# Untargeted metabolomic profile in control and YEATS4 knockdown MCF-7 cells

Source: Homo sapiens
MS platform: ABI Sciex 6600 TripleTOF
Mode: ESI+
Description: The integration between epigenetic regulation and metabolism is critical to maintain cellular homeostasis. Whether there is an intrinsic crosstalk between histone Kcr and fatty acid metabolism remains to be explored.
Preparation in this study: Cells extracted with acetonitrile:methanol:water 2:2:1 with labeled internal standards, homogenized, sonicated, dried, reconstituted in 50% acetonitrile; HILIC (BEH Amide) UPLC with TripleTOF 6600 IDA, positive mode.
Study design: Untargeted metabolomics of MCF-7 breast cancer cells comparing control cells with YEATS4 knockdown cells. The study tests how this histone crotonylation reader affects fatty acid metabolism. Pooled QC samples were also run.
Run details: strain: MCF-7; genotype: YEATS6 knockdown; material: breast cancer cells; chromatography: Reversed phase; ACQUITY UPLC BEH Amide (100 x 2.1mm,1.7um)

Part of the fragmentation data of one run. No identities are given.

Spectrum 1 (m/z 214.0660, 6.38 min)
strong (>30%): 70.0656 71.0702 83.0668 122.0777 60.0795 74.0642 95.0714 96.0771 110.0761 110.9759 117.0803 142.9353 151.0190 153.0447

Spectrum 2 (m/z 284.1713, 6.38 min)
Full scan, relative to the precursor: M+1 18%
strong (>30%): 70.0667 187.1102
medium (5-30%): 110.0761 125.0050 136.0688 86.0976 98.0640 100.0249 101.0408 151.0018 266.1112

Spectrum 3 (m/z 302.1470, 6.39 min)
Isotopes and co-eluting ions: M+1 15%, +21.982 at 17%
strong (>30%): 86.0611 143.0849
medium (5-30%): 132.0691 245.1271 171.0844
weak (<5%): 68.0499

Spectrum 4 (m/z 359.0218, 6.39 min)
strong (>30%): 247.1026 313.0146 143.0849 359.0211 298.9977 269.0239 132.0707
medium (5-30%): 187.0756 199.9594 201.0958 208.9982 70.0644 84.0689 97.0770

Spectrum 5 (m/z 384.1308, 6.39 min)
strong (>30%): 252.0826
medium (5-30%): 384.1275
weak (<5%): 234.0726 162.0848

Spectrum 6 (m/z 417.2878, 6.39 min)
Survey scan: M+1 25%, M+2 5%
strong (>30%): 417.2856
medium (5-30%): 252.0849 189.1671 130.0885 86.0963
weak (<5%): 84.0844 60.0850 201.1277 229.1321 245.1293 70.0691 144.1459 175.1543 183.1159

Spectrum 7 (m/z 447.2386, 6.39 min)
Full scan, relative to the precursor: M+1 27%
strong (>30%): 417.2942
medium (5-30%): 149.0291 85.1042 273.1263 300.9912 332.1761 60.0806 63.9931 71.0904 82.0173 102.1372 110.0776 118.0952 120.0536

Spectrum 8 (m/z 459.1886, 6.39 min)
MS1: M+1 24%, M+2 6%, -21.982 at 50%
strong (>30%): 459.1886
medium (5-30%): 339.1434 358.1296 243.1026 123.0548 397.1908
weak (<5%): 226.0790 441.1791 239.0723 143.0378 256.1038 295.1149 312.1252 225.0890

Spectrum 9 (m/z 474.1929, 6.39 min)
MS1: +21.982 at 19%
strong (>30%): 327.1316
weak (<5%): 474.1983

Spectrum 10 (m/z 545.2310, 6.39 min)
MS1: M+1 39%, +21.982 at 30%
strong (>30%): 327.1316
medium (5-30%): 345.1405 186.1273 201.0958 527.3577

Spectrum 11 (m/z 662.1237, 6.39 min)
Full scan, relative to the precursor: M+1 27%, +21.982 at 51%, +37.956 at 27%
strong (>30%): 355.0220 308.1060
medium (5-30%): 330.0817 344.2116 545.2344 545.3657 73.0458 121.1153 126.9230 162.9106 179.0594 186.1369 196.8259 241.1913

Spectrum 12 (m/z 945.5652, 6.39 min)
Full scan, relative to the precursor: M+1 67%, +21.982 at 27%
strong (>30%): 945.5735
medium (5-30%): 711.4703
weak (<5%): 71.0607 120.0243 161.9560 254.2225 308.1109 315.9880 317.8694 330.0893 346.0575 355.0405 439.3656 459.2519
